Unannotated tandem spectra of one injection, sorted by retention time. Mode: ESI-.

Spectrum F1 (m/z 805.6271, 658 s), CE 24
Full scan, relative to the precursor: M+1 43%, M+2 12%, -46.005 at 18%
92.0749 [55] | 168.0775 [36] | 175.0035 [42] | 179.8736 [39] | 281.2491 [47] | 627.5203 [100] | 642.5682 [42] | 651.9027 [47]

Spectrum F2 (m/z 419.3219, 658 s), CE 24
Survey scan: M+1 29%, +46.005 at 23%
59.0124 [100] | 61.9868 [26] | 70.0115 [26] | 87.0440 [27] | 127.9323 [30] | 171.0780 [28] | 297.1522 [32] | 417.2127 [61]

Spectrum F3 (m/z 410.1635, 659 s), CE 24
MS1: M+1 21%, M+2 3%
53.0039 [5] | 57.0180 [6] | 61.9870 [24] | 92.0739 [16] | 119.9462 [8] | 291.2338 [8] | 311.1700 [9] | 315.3594 [8] | 325.1850 [100] | 326.1878 [27] | 341.2039 [9] | 387.1666 [8] | 391.2341 [9] | 410.1628 [10]

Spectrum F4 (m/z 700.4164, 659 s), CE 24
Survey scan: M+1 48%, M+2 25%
61.9870 [100] | 65.9714 [7] | 85.9160 [6] | 92.0746 [19] | 177.0392 [8] | 324.7504 [8] | 506.3228 [11] | 515.7501 [8]

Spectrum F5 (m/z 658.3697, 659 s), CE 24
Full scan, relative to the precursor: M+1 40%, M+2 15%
53.0123 [7] | 61.9870 [100] | 92.0762 [10] | 281.6980 [9] | 314.3261 [7] | 346.9533 [8] | 431.3039 [8] | 496.0504 [7] | 538.3018 [8]

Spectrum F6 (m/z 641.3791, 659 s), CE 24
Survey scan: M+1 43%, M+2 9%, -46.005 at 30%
51.9975 [40] | 61.9869 [100] | 63.9446 [47] | 146.9656 [50] | 371.8345 [56] | 389.4600 [64] | 463.0836 [59] | 463.2744 [90] | 506.3265 [60] | 616.8873 [61]

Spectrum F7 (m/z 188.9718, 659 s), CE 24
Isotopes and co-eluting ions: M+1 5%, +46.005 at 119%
57.9741 [8] | 59.0125 [16] | 61.9871 [46] | 86.9396 [8] | 92.0748 [10] | 93.0073 [8] | 118.9648 [10] | 121.0287 [65] | 143.8674 [43] | 146.9611 [9] | 156.8945 [10] | 160.9762 [100] | 188.9713 [25]

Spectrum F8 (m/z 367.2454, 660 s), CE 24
61.9870 [100] | 67.9606 [14] | 70.9074 [16] | 283.2654 [45] | 284.2694 [30] | 297.1536 [26]

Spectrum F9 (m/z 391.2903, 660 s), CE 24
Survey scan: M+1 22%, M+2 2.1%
59.0125 [100] | 60.0158 [2]

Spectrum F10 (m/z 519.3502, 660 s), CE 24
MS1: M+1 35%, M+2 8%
51.0374 [4] | 57.9743 [4] | 59.0124 [5] | 92.0739 [2] | 459.3286 [100] | 460.3311 [34]

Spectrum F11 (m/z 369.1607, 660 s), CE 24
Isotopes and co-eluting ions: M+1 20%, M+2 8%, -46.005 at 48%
61.9871 [100] | 83.0237 [20] | 92.0747 [24] | 283.2645 [21] | 311.1693 [52] | 312.1728 [21]

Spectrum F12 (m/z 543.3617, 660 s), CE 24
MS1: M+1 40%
54.9861 [3] | 61.9871 [21] | 83.0238 [100] | 92.0715 [5] | 92.0765 [5] | 142.8414 [3] | 146.9651 [4] | 361.0905 [4]

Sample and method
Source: Homo sapiens
Instrument: Thermo Q Exactive Orbitrap
Preparation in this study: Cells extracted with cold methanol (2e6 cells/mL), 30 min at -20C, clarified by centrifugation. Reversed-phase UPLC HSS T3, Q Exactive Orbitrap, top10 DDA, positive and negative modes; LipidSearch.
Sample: strain: mobilized peripheral blood CD34+ cells; material: cultured cells; chromatography: Reversed phase; ACQUITY UPLC HSS T3 (150 x 2.1mm,1.8um); group: mPB-CD34+
Data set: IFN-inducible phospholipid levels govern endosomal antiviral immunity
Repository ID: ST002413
